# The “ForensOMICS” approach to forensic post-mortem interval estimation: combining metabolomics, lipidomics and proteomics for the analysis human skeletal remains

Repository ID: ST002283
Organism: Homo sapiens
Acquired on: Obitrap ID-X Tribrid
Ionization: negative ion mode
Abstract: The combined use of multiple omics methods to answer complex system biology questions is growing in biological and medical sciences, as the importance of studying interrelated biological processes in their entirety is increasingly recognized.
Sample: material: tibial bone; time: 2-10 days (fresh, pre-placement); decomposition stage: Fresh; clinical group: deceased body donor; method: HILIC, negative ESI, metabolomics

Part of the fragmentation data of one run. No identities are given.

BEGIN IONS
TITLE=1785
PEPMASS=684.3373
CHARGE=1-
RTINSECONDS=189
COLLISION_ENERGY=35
85.0704 33
105.1106 34
112.9848 77
189.2188 35
216.0796 29
303.8107 33
352.1615 30
506.3206 100
638.4188 46
643.8032 34
END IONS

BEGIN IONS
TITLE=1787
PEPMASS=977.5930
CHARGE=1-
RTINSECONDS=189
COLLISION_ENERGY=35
97.8810 7
101.0834 7
106.0558 8
113.8591 9
114.8961 11
126.1166 10
127.8647 12
219.2490 14
256.0911 15
277.1787 15
327.2735 13
357.1859 12
524.6634 15
526.6473 14
655.4203 100
END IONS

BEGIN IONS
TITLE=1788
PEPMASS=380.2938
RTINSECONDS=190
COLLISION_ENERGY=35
77.8745 10
131.1742 11
139.1092 10
252.2373 10
256.1148 10
310.0299 13
324.9826 10
341.0957 10
380.2939 100
END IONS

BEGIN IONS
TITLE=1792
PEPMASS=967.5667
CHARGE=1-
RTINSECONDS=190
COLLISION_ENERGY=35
104.9505 34
109.1485 20
160.9299 28
169.1799 35
185.1629 36
227.7656 33
312.7851 36
634.0473 37
655.4189 100
667.0331 37
690.1492 35
693.6835 38
749.7539 43
END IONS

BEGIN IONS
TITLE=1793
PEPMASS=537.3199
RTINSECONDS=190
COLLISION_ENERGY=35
99.0140 7
104.9119 12
112.9851 18
220.7840 9
241.9580 8
267.7213 8
336.6526 9
369.8201 8
379.2679 7
459.3250 100
END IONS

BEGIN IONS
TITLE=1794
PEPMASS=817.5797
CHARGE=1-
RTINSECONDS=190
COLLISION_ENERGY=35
104.9145 21
125.0964 50
150.0595 31
152.9233 25
179.1664 37
185.9211 34
186.1323 24
193.0228 32
201.1947 33
202.9699 29
232.1061 30
238.8902 32
256.8936 34
370.0956 45
662.5960 35
817.5783 100
END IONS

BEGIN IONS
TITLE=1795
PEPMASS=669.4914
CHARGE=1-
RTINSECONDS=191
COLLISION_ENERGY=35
85.8935 24
125.0964 100
187.0978 29
191.9826 26
214.8531 34
240.0672 26
283.2636 48
325.7698 27
403.2322 28
527.3891 44
552.5546 27
554.1483 32
616.9755 29
669.4935 64
END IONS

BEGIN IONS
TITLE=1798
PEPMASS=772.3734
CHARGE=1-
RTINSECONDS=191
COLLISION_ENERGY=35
86.1133 14
100.9329 72
112.8584 15
115.9199 56
128.8629 21
132.9158 18
147.0279 22
158.9744 100
184.8924 19
192.8133 21
202.7692 23
240.8155 23
308.9164 26
369.8875 28
462.2846 62
512.8393 28
594.3815 63
726.4720 42
END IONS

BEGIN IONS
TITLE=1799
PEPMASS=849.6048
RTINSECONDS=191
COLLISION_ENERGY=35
94.0072 40
104.9737 41
115.1369 40
117.0899 51
129.8797 53
141.1476 54
143.8324 56
144.8103 52
148.8530 50
165.0718 57
218.2583 63
321.3765 71
334.2891 67
398.3177 71
536.5358 81
849.6092 100
END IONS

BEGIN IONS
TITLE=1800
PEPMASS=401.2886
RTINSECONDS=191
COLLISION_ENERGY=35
84.1831 16
87.3769 13
97.7673 14
100.2178 14
104.2610 16
107.2436 14
112.9850 20
140.1538 16
147.2745 15
147.2827 23
147.2924 25
147.3008 30
147.3103 65
147.3201 34
147.3294 24
147.3390 15
162.6754 15
173.4032 100
END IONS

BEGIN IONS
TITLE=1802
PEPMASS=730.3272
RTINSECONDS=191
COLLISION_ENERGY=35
100.9335 42
102.8728 24
104.9495 34
105.9272 23
115.9208 62
150.1157 23
151.8867 25
158.9753 46
395.4690 24
441.1794 26
462.2877 100
552.3353 35
560.1642 24
594.3850 48
684.4365 71
END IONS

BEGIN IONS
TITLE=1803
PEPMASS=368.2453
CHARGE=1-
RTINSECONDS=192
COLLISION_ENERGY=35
61.0407 9
62.9175 8
95.8665 9
104.8963 12
175.1790 10
183.0496 22
199.0440 25
224.0759 67
268.0654 19
286.2010 9
296.0965 55
324.0913 100
END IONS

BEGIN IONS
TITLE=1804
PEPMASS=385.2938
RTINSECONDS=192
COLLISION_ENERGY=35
70.0734 4
92.9782 4
112.9849 100
180.9115 19
180.9727 11
206.8086 5
248.8982 18
END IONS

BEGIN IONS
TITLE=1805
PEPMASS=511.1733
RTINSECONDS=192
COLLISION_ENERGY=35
78.9824 12
83.9148 15
84.0327 11
102.9559 36
104.9967 14
112.9851 20
238.9301 17
274.0249 14
310.0238 16
315.0618 23
321.7015 14
333.0714 100
395.0432 18
434.6804 13
447.0073 13
465.1678 81
END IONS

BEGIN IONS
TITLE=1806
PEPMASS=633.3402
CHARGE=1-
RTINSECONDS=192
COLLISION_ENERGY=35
147.1764 93
167.0280 77
182.1405 70
345.7577 100
481.1058 92
END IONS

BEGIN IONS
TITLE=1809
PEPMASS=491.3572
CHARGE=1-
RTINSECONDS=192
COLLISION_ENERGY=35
89.0239 71
100.9332 100
288.9350 40
303.1421 44
349.9430 43
410.4776 40
472.6735 39
END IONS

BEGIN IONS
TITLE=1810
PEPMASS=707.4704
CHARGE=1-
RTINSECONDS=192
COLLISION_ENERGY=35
105.0717 83
117.9005 75
127.1051 76
189.2080 82
241.7916 83
396.8011 84
579.9495 100
END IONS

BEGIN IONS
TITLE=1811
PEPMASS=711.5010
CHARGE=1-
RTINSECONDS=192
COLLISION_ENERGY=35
112.4699 16
122.5370 20
147.2882 23
147.2979 28
147.3066 58
147.3167 57
147.3269 26
147.3347 23
151.2329 18
165.9381 15
173.3997 30
173.4089 100
404.8606 19
472.2153 16
END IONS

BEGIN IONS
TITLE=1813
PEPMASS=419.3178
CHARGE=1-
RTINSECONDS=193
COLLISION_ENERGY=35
67.0586 15
89.0238 100
116.0575 16
141.0829 16
148.9556 36
153.0651 16
163.1646 15
199.8059 17
205.2044 18
311.3395 16
357.2816 35
375.2737 24
393.1532 17
END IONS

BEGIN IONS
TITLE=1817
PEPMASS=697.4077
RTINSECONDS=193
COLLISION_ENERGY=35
183.1009 65
231.2409 84
260.9365 84
292.3235 81
321.0464 100
474.7106 77
END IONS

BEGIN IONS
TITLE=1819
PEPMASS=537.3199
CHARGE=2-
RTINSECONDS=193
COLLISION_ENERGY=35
105.0167 4
107.1161 4
112.9849 7
115.2717 4
119.7392 4
137.9326 5
141.9040 5
149.3216 5
158.2661 5
171.2148 4
173.4077 63
173.5956 5
179.5409 5
262.6985 6
359.0959 11
459.3247 100
491.3145 8
492.4268 6
513.4360 6
514.6571 6
537.3199 9
551.2371 6
570.9885 5
774.6389 6
922.3927 6
951.0648 6
END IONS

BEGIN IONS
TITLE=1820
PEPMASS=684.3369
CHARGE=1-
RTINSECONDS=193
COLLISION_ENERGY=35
93.0844 33
112.9847 100
298.1958 33
361.3308 34
472.3763 35
490.0085 37
505.3142 47
506.3189 90
538.1973 42
638.4127 46
END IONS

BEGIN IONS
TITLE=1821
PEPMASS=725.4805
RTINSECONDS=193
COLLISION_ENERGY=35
173.8913 62
179.8340 51
233.7304 51
260.9738 57
262.7978 56
281.2483 100
290.2068 52
374.1019 55
392.3210 58
468.0137 58
573.1470 53
609.3978 53
END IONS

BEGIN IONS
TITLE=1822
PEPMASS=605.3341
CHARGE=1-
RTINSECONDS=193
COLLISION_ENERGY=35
76.9392 15
80.9172 13
91.0682 14
100.9330 100
102.9697 14
104.8807 15
112.9850 32
115.9200 59
117.0641 13
134.8905 17
139.1698 14
158.9745 68
161.9753 15
271.0944 14
364.6925 15
593.6953 16
END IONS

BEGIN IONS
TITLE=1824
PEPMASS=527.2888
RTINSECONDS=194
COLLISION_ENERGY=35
111.8837 18
141.8356 20
186.9284 46
212.9035 24
254.9156 100
322.9038 51
391.2322 80
481.2829 30
END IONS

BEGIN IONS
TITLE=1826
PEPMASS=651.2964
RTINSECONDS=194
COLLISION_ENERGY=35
100.9331 89
129.0651 41
132.1589 43
145.8254 58
158.9743 100
160.9137 39
174.9554 80
207.1515 41
220.2331 43
236.2427 42
242.9420 63
310.8701 58
END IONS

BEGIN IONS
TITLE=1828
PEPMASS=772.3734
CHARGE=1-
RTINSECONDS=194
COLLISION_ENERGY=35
89.0312 14
100.9329 76
104.9064 22
113.0949 17
115.9198 48
139.0778 22
158.9746 100
263.8029 23
283.1350 25
317.2762 27
452.4402 25
462.2854 40
533.2157 27
594.3822 74
648.3688 29
660.5676 28
726.4760 64
END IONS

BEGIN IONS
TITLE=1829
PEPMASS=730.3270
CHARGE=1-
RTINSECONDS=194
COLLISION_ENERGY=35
99.9549 24
100.9334 66
115.9206 55
126.8578 28
127.8898 23
158.9751 62
245.2696 27
277.0617 24
286.2994 27
306.2352 27
448.6942 28
462.2885 69
552.3385 78
594.3810 44
684.4378 100
716.7248 27
END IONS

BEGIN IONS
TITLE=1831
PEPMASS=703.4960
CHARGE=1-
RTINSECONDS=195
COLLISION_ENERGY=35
94.9595 50
116.9393 55
145.0966 47
160.0234 49
255.2324 100
566.1473 45
598.5795 48
607.6869 60
END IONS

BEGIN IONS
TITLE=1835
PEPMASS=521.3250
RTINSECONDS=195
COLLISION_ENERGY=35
105.0025 18
112.9849 100
248.8984 43
248.9595 31
316.8864 22
316.9474 17
384.8732 19
406.8639 15
460.2968 100
475.3203 83
END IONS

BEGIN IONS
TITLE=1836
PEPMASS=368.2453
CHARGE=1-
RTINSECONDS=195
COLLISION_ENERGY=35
65.0386 7
114.9511 11
156.9977 16
183.0497 16
199.0441 16
209.7961 8
224.0759 48
240.9743 8
268.0658 20
296.0965 51
324.0914 100
351.2132 8
END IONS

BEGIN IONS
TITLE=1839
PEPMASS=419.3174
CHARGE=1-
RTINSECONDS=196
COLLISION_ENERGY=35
89.0238 100
148.9562 29
151.0734 23
213.0515 19
284.9286 21
327.3157 21
357.2811 78
375.2728 42
END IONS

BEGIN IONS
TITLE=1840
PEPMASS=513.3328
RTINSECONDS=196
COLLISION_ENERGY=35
112.9848 100
116.9696 65
122.0436 58
159.0566 67
161.0082 53
161.9135 54
201.1271 62
222.8649 60
359.1112 69
411.0281 62
487.0383 64
END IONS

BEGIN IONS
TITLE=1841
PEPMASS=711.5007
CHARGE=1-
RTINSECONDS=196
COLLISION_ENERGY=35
146.0296 82
211.8644 100
301.9801 96
320.8687 99
631.9114 92
END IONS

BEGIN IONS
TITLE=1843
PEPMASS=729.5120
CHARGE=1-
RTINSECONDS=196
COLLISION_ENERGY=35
85.8738 43
167.7939 53
275.3197 45
281.2478 100
374.0001 51
567.5079 48
590.0835 43
END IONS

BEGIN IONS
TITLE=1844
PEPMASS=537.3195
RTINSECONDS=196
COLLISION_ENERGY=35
90.8717 14
91.9934 11
104.9049 15
112.9849 43
143.8324 14
195.0990 15
218.8156 13
220.9075 14
225.9165 15
240.2988 13
297.3516 14
459.3254 100
534.2820 15
END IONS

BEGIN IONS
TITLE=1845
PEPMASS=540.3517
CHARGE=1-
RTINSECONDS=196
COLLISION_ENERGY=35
71.3009 11
72.8128 10
86.8813 10
173.4066 100
182.5287 13
189.6776 14
235.1761 10
438.4368 11
469.6327 12
END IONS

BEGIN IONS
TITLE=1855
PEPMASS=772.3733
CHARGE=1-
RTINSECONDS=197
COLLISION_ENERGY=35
92.9606 12
100.9297 16
100.9329 96
104.8573 23
115.9199 60
127.9590 18
143.9211 18
157.8588 20
158.9745 100
186.0178 20
203.0538 22
343.7047 24
462.2833 46
524.9547 33
572.0005 26
594.3804 83
726.4769 31
730.1317 28
END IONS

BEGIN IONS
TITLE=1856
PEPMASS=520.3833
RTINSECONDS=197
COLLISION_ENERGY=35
153.1098 8
273.6941 7
283.2627 100
309.8884 8
END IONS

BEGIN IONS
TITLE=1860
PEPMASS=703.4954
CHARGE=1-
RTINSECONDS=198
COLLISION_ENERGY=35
104.9855 34
172.0190 27
255.2334 100
362.0254 31
373.1866 27
509.6518 31
569.6000 30
END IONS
